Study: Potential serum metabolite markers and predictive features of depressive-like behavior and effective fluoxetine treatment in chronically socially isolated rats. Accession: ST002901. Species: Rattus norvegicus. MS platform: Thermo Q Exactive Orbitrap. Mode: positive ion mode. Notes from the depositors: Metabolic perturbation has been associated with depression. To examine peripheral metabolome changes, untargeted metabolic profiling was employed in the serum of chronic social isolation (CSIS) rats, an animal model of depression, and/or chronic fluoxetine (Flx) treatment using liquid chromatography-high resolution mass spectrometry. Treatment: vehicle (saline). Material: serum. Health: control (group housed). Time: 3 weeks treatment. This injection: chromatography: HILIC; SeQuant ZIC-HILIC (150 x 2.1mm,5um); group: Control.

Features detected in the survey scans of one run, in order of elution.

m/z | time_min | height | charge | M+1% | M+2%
168.080 | 3.62 | 8.6e5 | - | - | -
143.085 | 3.62 | 8.4e5 | - | - | -
402.130 | 3.62 | 7.2e5 | 1 | 15 | 30
118.065 | 3.62 | 7.0e5 | - | - | -
144.093 | 3.62 | 6.8e5 | - | - | -
305.167 | 3.62 | 5.0e5 | - | - | -
140.991 | 3.62 | 5.0e5 | - | - | -
152.062 | 3.62 | 4.7e5 | - | - | -
182.036 | 3.62 | 4.6e5 | - | - | -
178.041 | 3.62 | 4.2e5 | - | - | -
82.048 | 3.62 | 3.9e5 | - | - | -
142.023 | 3.62 | 3.5e5 | - | - | -
114.010 | 3.62 | 3.5e5 | - | - | -
300.252 | 3.62 | 2.3e5 | - | - | -
167.039 | 3.62 | 2.0e5 | - | - | -
363.209 | 3.62 | 1.7e5 | - | - | -
366.335 | 3.62 | 1.6e5 | - | - | -
153.065 | 3.62 | 1.5e5 | - | - | -
242.283 | 3.67 | 1.5e6 | - | - | -
139.050 | 3.67 | 9.3e5 | - | - | -
121.028 | 3.67 | 6.9e5 | - | - | -
253.048 | 3.67 | 4.2e5 | - | - | -
196.060 | 3.67 | 3.4e5 | - | - | -
67.042 | 3.67 | 2.9e5 | - | - | -
272.294 | 3.67 | 2.8e5 | - | - | -
294.063 | 3.67 | 2.4e5 | - | - | -
214.253 | 3.73 | 1.3e6 | - | - | -
123.085 | 3.73 | 1.2e5 | - | - | -
151.061 | 3.78 | 5.0e5 | - | - | -
150.055 | 3.78 | 2.9e5 | - | - | -
144.065 | 3.78 | 2.9e5 | - | - | -
148.042 | 3.84 | 1.3e6 | - | - | -
244.263 | 3.84 | 3.9e5 | - | - | -
328.320 | 3.84 | 3.9e5 | - | - | -
277.030 | 3.84 | 3.8e5 | - | - | -
122.096 | 3.84 | 2.4e5 | - | - | -
61.051 | 3.84 | 1.7e5 | - | - | -
102.127 | 3.84 | 1.5e5 | - | - | -
164.052 | 3.89 | 1.6e6 | - | - | -
256.090 | 3.89 | 1.5e6 | - | - | -
147.091 | 3.89 | 1.0e6 | - | - | -
60.045 | 3.89 | 6.8e5 | - | - | -
71.989 | 3.89 | 6.1e5 | - | - | -
77.037 | 3.89 | 5.3e5 | - | - | -
224.103 | 3.89 | 5.3e5 | - | - | -
103.053 | 3.89 | 4.6e5 | - | - | -
220.102 | 3.89 | 4.1e5 | - | - | -
257.112 | 3.89 | 4.0e5 | - | - | -
105.069 | 3.89 | 3.7e5 | - | - | -
152.049 | 3.89 | 3.3e5 | - | - | -
191.063 | 3.89 | 2.9e5 | - | - | -
149.071 | 3.89 | 2.4e5 | - | - | -
374.190 | 3.89 | 1.7e5 | - | - | -
162.055 | 3.89 | 1.6e5 | - | - | -
83.058 | 3.95 | 6.5e5 | - | - | -
225.106 | 3.95 | 3.2e5 | - | - | -
91.950 | 3.95 | 2.1e5 | - | - | -
90.055 | 4.00 | 8.5e5 | - | - | -
115.050 | 4.00 | 7.0e5 | - | - | -
104.107 | 4.00 | 6.8e5 | - | - | -
112.050 | 4.00 | 5.3e5 | - | - | -
74.096 | 4.00 | 3.6e5 | - | - | -
238.079 | 4.11 | 1.6e6 | - | - | -
129.069 | 4.11 | 1.2e6 | - | - | -
141.010 | 4.11 | 1.1e6 | - | - | -
115.053 | 4.11 | 1.0e6 | - | - | -
238.076 | 4.11 | 1.0e6 | - | - | -
115.054 | 4.11 | 8.6e5 | - | - | -
153.069 | 4.11 | 7.9e5 | - | - | -
239.089 | 4.11 | 7.9e5 | - | - | -
116.061 | 4.11 | 7.5e5 | - | - | -
118.065 | 4.11 | 4.3e5 | - | - | -
138.994 | 4.11 | 4.0e5 | - | - | -
137.014 | 4.11 | 2.7e5 | - | - | -
141.069 | 4.11 | 2.0e5 | - | - | -
192.057 | 4.11 | 1.1e5 | - | - | -
60.023 | 4.16 | 1.3e6 | - | - | -
240.112 | 4.16 | 1.2e6 | - | - | -
140.026 | 4.16 | 1.1e6 | - | - | -
167.007 | 4.16 | 9.8e5 | - | - | -
475.190 | 4.16 | 9.0e5 | - | - | -
154.077 | 4.16 | 8.9e5 | - | - | -
143.085 | 4.16 | 7.8e5 | - | - | -
168.081 | 4.16 | 5.9e5 | - | - | -
177.046 | 4.16 | 4.9e5 | - | - | -
248.083 | 4.16 | 4.7e5 | - | - | -
130.077 | 4.16 | 4.4e5 | - | - | -
125.010 | 4.16 | 4.0e5 | - | - | -
144.093 | 4.16 | 3.8e5 | - | - | -
172.088 | 4.16 | 3.6e5 | - | - | -
143.007 | 4.16 | 3.2e5 | - | - | -
149.015 | 4.16 | 2.8e5 | - | - | -
60.274 | 4.16 | 2.1e5 | - | - | -
110.020 | 4.16 | 1.7e5 | - | - | -
142.023 | 4.16 | 1.4e5 | - | - | -
402.357 | 4.22 | 8.8e5 | - | - | -
300.289 | 4.22 | 7.0e5 | 1 | 27 | -
737.393 | 4.22 | 3.0e5 | - | - | -
517.329 | 4.27 | 1.5e6 | 1 | 28 | -
267.115 | 4.27 | 9.8e5 | 1 | 13 | -
402.130 | 4.27 | 8.4e5 | 1 | 18 | 31
449.246 | 4.27 | 1.1e5 | - | - | -
390.357 | 4.33 | 1.2e6 | 1 | 22 | -
500.303 | 4.33 | 1.2e6 | 1 | 32 | -
464.282 | 4.33 | 8.0e5 | 1 | 32 | -
272.258 | 4.33 | 5.6e5 | 1 | 20 | -
286.310 | 4.33 | 5.2e5 | - | - | -
244.226 | 4.33 | 4.9e5 | 1 | 16 | -
482.292 | 4.33 | 4.0e5 | 1 | 34 | -
150.055 | 4.33 | 2.8e5 | - | - | -
531.309 | 4.33 | 2.6e5 | - | - | -
382.167 | 4.33 | 2.5e5 | - | - | -
490.191 | 4.33 | 1.8e5 | - | - | -
522.284 | 4.33 | 1.4e5 | - | - | -
197.074 | 4.33 | 9.7e4 | - | - | -
146.060 | 4.33 | 9.3e4 | - | - | -
206.073 | 4.33 | 6.5e4 | - | - | -
492.188 | 4.33 | 5.4e4 | - | - | -
109.071 | 4.33 | 3.4e4 | - | - | -
74.096 | 4.38 | 4.1e5 | - | - | -
205.133 | 4.38 | 2.9e5 | - | - | -
375.337 | 4.38 | 1.5e5 | - | - | -
132.081 | 4.38 | 1.3e5 | - | - | -
83.069 | 4.38 | 1.2e5 | - | - | -
401.261 | 4.38 | 1.1e5 | - | - | -
214.253 | 4.38 | 9.2e4 | - | - | -
236.022 | 4.38 | 7.5e4 | - | - | -
162.037 | 4.38 | 2.8e4 | - | - | -
126.055 | 4.38 | 2.6e4 | - | - | -
258.278 | 4.44 | 1.3e6 | 1 | 18 | -
188.201 | 4.44 | 7.5e5 | - | - | -
83.058 | 4.44 | 5.1e5 | - | - | -
253.086 | 4.44 | 2.7e5 | - | - | -
505.193 | 4.44 | 2.5e5 | - | - | -
293.141 | 4.44 | 2.1e5 | - | - | -
256.262 | 4.44 | 2.0e5 | - | - | -
174.127 | 4.44 | 1.6e5 | - | - | -
120.081 | 4.44 | 1.2e5 | - | - | -
63.274 | 4.44 | 1.2e5 | - | - | -
180.047 | 4.44 | 1.0e5 | - | - | -
253.118 | 4.44 | 9.4e4 | - | - | -
251.077 | 4.44 | 8.8e4 | - | - | -
79.574 | 4.44 | 8.8e4 | - | - | -
214.216 | 4.44 | 8.6e4 | - | - | -
295.137 | 4.44 | 7.4e4 | - | - | -
344.315 | 4.44 | 4.6e4 | - | - | -
229.118 | 4.44 | 4.5e4 | - | - | -
192.067 | 4.44 | 2.7e4 | - | - | -
400.115 | 4.49 | 1.4e6 | 1 | 17 | 28
178.133 | 4.49 | 2.2e5 | - | - | -
68.567 | 4.49 | 1.6e5 | - | - | -
132.044 | 4.49 | 1.4e5 | - | - | -
222.185 | 4.49 | 1.1e5 | - | - | -
462.414 | 4.49 | 1.0e5 | - | - | -
414.336 | 4.49 | 8.1e4 | - | - | -
83.080 | 4.49 | 5.8e4 | - | - | -
161.107 | 4.49 | 4.1e4 | - | - | -
265.129 | 4.49 | 3.8e4 | - | - | -
83.046 | 4.49 | 3.5e4 | - | - | -
342.300 | 4.49 | 3.1e4 | - | - | -
382.104 | 4.49 | 2.9e4 | - | - | -
336.110 | 4.55 | 1.2e5 | - | - | -
244.263 | 4.55 | 9.5e4 | - | - | -
186.221 | 4.55 | 8.0e4 | - | - | -
169.069 | 4.55 | 3.2e4 | - | - | -
83.075 | 4.55 | 2.6e4 | - | - | -
144.081 | 4.55 | 2.2e4 | - | - | -
334.294 | 4.60 | 5.4e5 | 1 | 18 | -
74.096 | 4.60 | 4.2e5 | - | - | -
329.109 | 4.60 | 3.4e5 | - | - | -
196.169 | 4.60 | 1.6e5 | - | - | -
402.320 | 4.60 | 1.3e5 | - | - | -
279.115 | 4.60 | 1.1e5 | - | - | -
134.064 | 4.60 | 8.8e4 | - | - | -
480.276 | 4.60 | 7.5e4 | 1 | 27 | -
267.133 | 4.60 | 6.6e4 | - | - | -
285.143 | 4.60 | 6.0e4 | - | - | -
600.372 | 4.60 | 4.8e4 | - | - | -
200.092 | 4.60 | 3.1e4 | - | - | -
862.621 | 4.60 | 2.9e4 | - | - | -
211.107 | 4.60 | 2.6e4 | - | - | -
147.091 | 4.60 | 2.6e4 | - | - | -
138.127 | 4.66 | 5.0e5 | 1 | 9 | -
239.120 | 4.66 | 4.0e5 | 1 | 14 | -
708.140 | 4.66 | 2.8e5 | 1 | 33 | -
118.065 | 4.66 | 2.7e5 | - | - | -
312.129 | 4.66 | 2.4e5 | - | - | -
434.383 | 4.66 | 2.0e5 | - | - | -
268.103 | 4.66 | 1.9e5 | - | - | -
498.287 | 4.66 | 1.9e5 | 1 | 35 | -
515.314 | 4.66 | 1.5e5 | 1 | 35 | -
180.088 | 4.66 | 1.1e5 | - | - | -
418.315 | 4.66 | 1.1e5 | - | - | -
461.078 | 4.66 | 8.8e4 | - | - | -
462.266 | 4.66 | 8.7e4 | 1 | 36 | -
390.336 | 4.66 | 8.3e4 | - | - | -
135.057 | 4.66 | 6.6e4 | - | - | -
100.039 | 4.66 | 4.5e4 | - | - | -
214.016 | 4.66 | 3.2e4 | - | - | -
175.086 | 4.71 | 6.6e5 | 1 | 14 | -
151.086 | 4.71 | 5.4e5 | 1 | 8 | -
248.069 | 4.71 | 5.2e5 | 1 | 11 | -
478.105 | 4.71 | 2.3e5 | 1 | 23 | -
136.039 | 4.71 | 2.2e5 | - | - | -
150.127 | 4.71 | 2.0e5 | - | - | -
151.123 | 4.71 | 1.9e5 | - | - | -
231.043 | 4.71 | 1.8e5 | - | - | -
106.065 | 4.71 | 1.6e5 | - | - | -
230.211 | 4.71 | 1.1e5 | - | - | -
221.128 | 4.71 | 8.7e4 | - | - | -
314.268 | 4.71 | 7.2e4 | - | - | -
234.006 | 4.71 | 7.0e4 | - | - | -
133.052 | 4.71 | 6.0e4 | - | - | -
286.237 | 4.71 | 5.4e4 | - | - | -
157.076 | 4.71 | 5.0e4 | - | - | -
253.025 | 4.71 | 3.6e4 | - | - | -
498.659 | 4.71 | 3.2e4 | - | - | -
117.057 | 4.71 | 3.2e4 | - | - | -
251.032 | 4.71 | 3.1e4 | - | - | -
153.102 | 4.71 | 2.7e4 | - | - | -
713.095 | 4.71 | 2.5e4 | - | - | -
236.083 | 4.71 | 2.4e4 | - | - | -
121.039 | 4.77 | 8.9e5 | 1 | 7 | -
146.980 | 4.77 | 7.9e5 | - | - | -
406.352 | 4.77 | 7.9e5 | 1 | 19 | -
374.289 | 4.77 | 6.1e5 | 1 | 20 | -
108.068 | 4.77 | 3.7e5 | - | - | -
237.118 | 4.77 | 3.2e5 | - | - | -
237.115 | 4.77 | 2.1e5 | - | - | -
237.121 | 4.77 | 1.4e5 | - | - | -
154.050 | 4.77 | 1.0e5 | - | - | -
227.138 | 4.77 | 4.1e4 | - | - | -
226.089 | 4.77 | 3.8e4 | - | - | -
105.953 | 4.77 | 3.1e4 | - | - | -
215.995 | 4.77 | 3.1e4 | - | - | -
80.037 | 4.77 | 2.5e4 | - | - | -
298.346 | 4.77 | 2.2e4 | - | - | -
150.058 | 4.77 | 2.0e4 | - | - | -
306.263 | 4.82 | 7.4e5 | 1 | 20 | -
202.216 | 4.82 | 3.8e5 | - | - | -
86.060 | 4.82 | 2.9e5 | - | - | -
184.097 | 4.82 | 2.0e5 | - | - | -
182.154 | 4.82 | 1.9e5 | - | - | -
297.101 | 4.82 | 1.5e5 | - | - | -
140.047 | 4.82 | 1.2e5 | - | - | -
374.041 | 4.82 | 8.9e4 | - | - | -
331.212 | 4.82 | 8.8e4 | - | - | -
156.042 | 4.82 | 5.1e4 | - | - | -
61.041 | 4.82 | 5.0e4 | - | - | -
149.107 | 4.82 | 4.5e4 | - | - | -
92.037 | 4.82 | 2.2e4 | - | - | -
220.082 | 4.82 | 1.9e4 | - | - | -
209.072 | 4.88 | 3.1e5 | 1 | 12 | -
191.081 | 4.88 | 2.5e5 | - | - | -
137.046 | 4.88 | 2.4e5 | - | - | -
372.346 | 4.88 | 1.5e5 | - | - | -
245.091 | 4.88 | 1.2e5 | - | - | -
308.117 | 4.88 | 1.1e5 | - | - | -
125.107 | 4.88 | 1.1e5 | - | - | -
316.284 | 4.88 | 9.1e4 | - | - | -
199.144 | 4.88 | 8.6e4 | - | - | -
272.294 | 4.88 | 5.5e4 | - | - | -
257.980 | 4.88 | 4.9e4 | - | - | -
384.346 | 4.88 | 4.8e4 | - | - | -
334.050 | 4.88 | 4.1e4 | - | - | -
267.171 | 4.88 | 3.4e4 | - | - | -
123.080 | 4.88 | 3.2e4 | - | - | -
134.071 | 4.88 | 2.8e4 | - | - | -
377.208 | 4.88 | 2.7e4 | - | - | -
159.124 | 4.88 | 2.4e4 | - | - | -
217.104 | 4.88 | 1.7e4 | - | - | -
150.055 | 4.93 | 3.7e5 | 1 | 8 | -
330.336 | 4.93 | 2.0e5 | 1 | 22 | -
260.221 | 4.93 | 1.2e5 | - | - | -
200.200 | 4.93 | 6.3e4 | - | - | -
216.232 | 4.93 | 5.2e4 | - | - | -
137.059 | 4.93 | 5.1e4 | - | - | -
367.179 | 4.93 | 4.7e4 | - | - | -
122.060 | 4.93 | 2.8e4 | - | - | -
108.081 | 4.93 | 2.5e4 | - | - | -
224.011 | 4.93 | 2.1e4 | - | - | -
225.123 | 4.98 | 5.0e5 | 1 | 11 | -
168.065 | 4.98 | 3.6e5 | - | - | -
243.133 | 4.98 | 1.9e5 | - | - | -
280.153 | 4.98 | 1.6e5 | - | - | -
346.258 | 4.98 | 1.2e5 | - | - | -
233.074 | 4.98 | 1.2e5 | - | - | -
423.274 | 4.98 | 1.1e5 | 2 | 34 | -
267.125 | 4.98 | 9.6e4 | - | - | -
335.298 | 4.98 | 8.7e4 | - | - | -
378.320 | 4.98 | 8.3e4 | - | - | -
301.138 | 4.98 | 5.9e4 | - | - | -
414.130 | 4.98 | 4.2e4 | - | - | -
279.097 | 4.98 | 3.9e4 | - | - | -
178.122 | 4.98 | 2.3e4 | - | - | -
277.200 | 4.98 | 1.9e4 | - | - | -
334.237 | 5.04 | 1.3e6 | 1 | 17 | -
104.107 | 5.04 | 1.2e6 | 1 | 6 | -
132.102 | 5.04 | 6.5e5 | - | - | -
88.039 | 5.04 | 6.0e5 | - | - | -
177.039 | 5.04 | 5.5e5 | 1 | 7 | -
194.066 | 5.04 | 5.4e5 | 1 | 8 | -
219.174 | 5.04 | 4.4e5 | - | - | -
585.269 | 5.04 | 2.0e5 | 1 | 35 | -
291.048 | 5.04 | 1.4e5 | - | - | -
129.018 | 5.04 | 1.3e5 | - | - | -
199.021 | 5.04 | 1.1e5 | - | - | -
141.018 | 5.04 | 7.0e4 | - | - | -
250.038 | 5.04 | 5.4e4 | - | - | -
340.250 | 5.04 | 5.4e4 | - | - | -
240.195 | 5.04 | 5.2e4 | - | - | -
265.110 | 5.04 | 5.1e4 | - | - | -
136.112 | 5.04 | 4.9e4 | - | - | -
280.091 | 5.04 | 4.6e4 | - | - | -
564.063 | 5.04 | 4.5e4 | - | - | -
95.013 | 5.04 | 4.4e4 | - | - | -
458.201 | 5.04 | 4.1e4 | - | - | -
274.022 | 5.04 | 3.8e4 | - | - | -
110.060 | 5.04 | 3.4e4 | - | - | -
113.023 | 5.04 | 3.2e4 | - | - | -
296.004 | 5.04 | 2.7e4 | - | - | -
86.023 | 5.04 | 2.7e4 | - | - | -
111.007 | 5.04 | 2.3e4 | - | - | -
140.070 | 5.04 | 2.3e4 | - | - | -
204.138 | 5.09 | 9.6e5 | 1 | 13 | -
283.110 | 5.09 | 8.8e5 | 1 | 13 | 5
325.084 | 5.09 | 3.8e5 | 1 | 14 | -
162.055 | 5.09 | 2.5e5 | 1 | 11 | -
173.096 | 5.09 | 2.0e5 | - | - | -
347.066 | 5.09 | 9.0e4 | - | - | -
156.138 | 5.09 | 8.5e4 | - | - | -
180.138 | 5.09 | 6.3e4 | - | - | -
572.342 | 5.09 | 4.9e4 | - | - | -
332.279 | 5.09 | 3.7e4 | - | - | -
145.101 | 5.09 | 3.5e4 | - | - | -
233.050 | 5.09 | 3.3e4 | - | - | -
614.425 | 5.09 | 2.9e4 | - | - | -
85.039 | 5.09 | 2.6e4 | - | - | -
150.091 | 5.09 | 2.5e4 | - | - | -
174.185 | 5.15 | 3.5e5 | - | - | -
252.172 | 5.15 | 1.2e5 | - | - | -
231.097 | 5.15 | 1.2e5 | - | - | -
427.116 | 5.15 | 5.1e4 | - | - | -
258.206 | 5.15 | 4.0e4 | - | - | -
470.204 | 5.15 | 3.0e4 | - | - | -
124.088 | 5.15 | 2.0e4 | - | - | -
130.050 | 5.21 | 1.6e6 | 1 | 5 | -
211.069 | 5.21 | 1.2e6 | 1 | 8 | -
229.118 | 5.21 | 7.7e5 | 1 | 10 | -
247.128 | 5.21 | 5.0e5 | 1 | 10 | -
172.060 | 5.21 | 2.9e5 | - | - | -
345.253 | 5.21 | 2.5e5 | - | - | -
129.066 | 5.21 | 2.1e5 | - | - | -
247.092 | 5.21 | 1.8e5 | - | - | -
214.180 | 5.21 | 1.7e5 | - | - | -
267.097 | 5.21 | 1.6e5 | - | - | -
120.044 | 5.21 | 1.2e5 | - | - | -
412.162 | 5.21 | 9.5e4 | - | - | -
152.050 | 5.21 | 9.0e4 | - | - | -
115.050 | 5.21 | 8.0e4 | - | - | -
269.074 | 5.21 | 6.9e4 | - | - | -
227.043 | 5.21 | 4.6e4 | - | - | -
169.097 | 5.21 | 4.2e4 | - | - | -
186.149 | 5.21 | 3.4e4 | - | - | -
414.159 | 5.21 | 3.3e4 | - | - | -
114.128 | 5.21 | 3.0e4 | - | - | -
143.081 | 5.21 | 2.9e4 | - | - | -
264.078 | 5.21 | 2.4e4 | - | - | -
202.143 | 5.21 | 2.1e4 | - | - | -
171.076 | 5.26 | 4.6e5 | 1 | 11 | -
137.107 | 5.26 | 2.7e5 | 1 | 7 | -
148.112 | 5.26 | 2.7e5 | 1 | 11 | -
253.118 | 5.26 | 2.4e5 | 1 | 11 | -
269.110 | 5.26 | 2.3e5 | - | - | -
288.253 | 5.26 | 1.4e5 | 1 | 17 | -
350.289 | 5.26 | 1.3e5 | - | - | -
271.128 | 5.26 | 1.1e5 | - | - | -
124.076 | 5.26 | 1.1e5 | - | - | -
395.144 | 5.26 | 1.1e5 | 1 | 27 | -
228.195 | 5.26 | 1.0e5 | - | - | -
187.107 | 5.26 | 7.7e4 | - | - | -
238.111 | 5.26 | 6.3e4 | - | - | -
364.284 | 5.26 | 5.0e4 | - | - | -
147.076 | 5.26 | 4.5e4 | - | - | -
531.183 | 5.26 | 4.5e4 | - | - | -
152.070 | 5.26 | 4.3e4 | - | - | -
170.081 | 5.26 | 3.8e4 | - | - | -
206.084 | 5.26 | 3.6e4 | - | - | -
560.429 | 5.26 | 3.5e4 | - | - | -
142.086 | 5.26 | 3.4e4 | - | - | -
284.131 | 5.26 | 3.0e4 | - | - | -
149.046 | 5.26 | 2.8e4 | - | - | -
428.157 | 5.26 | 2.6e4 | - | - | -
79.990 | 5.26 | 2.4e4 | - | - | -
150.038 | 5.26 | 2.0e4 | - | - | -
63.044 | 5.26 | 1.8e4 | - | - | -
377.145 | 5.32 | 7.2e5 | 1 | 19 | -
124.112 | 5.32 | 3.9e5 | - | - | -
318.227 | 5.32 | 1.5e5 | - | - | -
138.091 | 5.32 | 1.4e5 | - | - | -
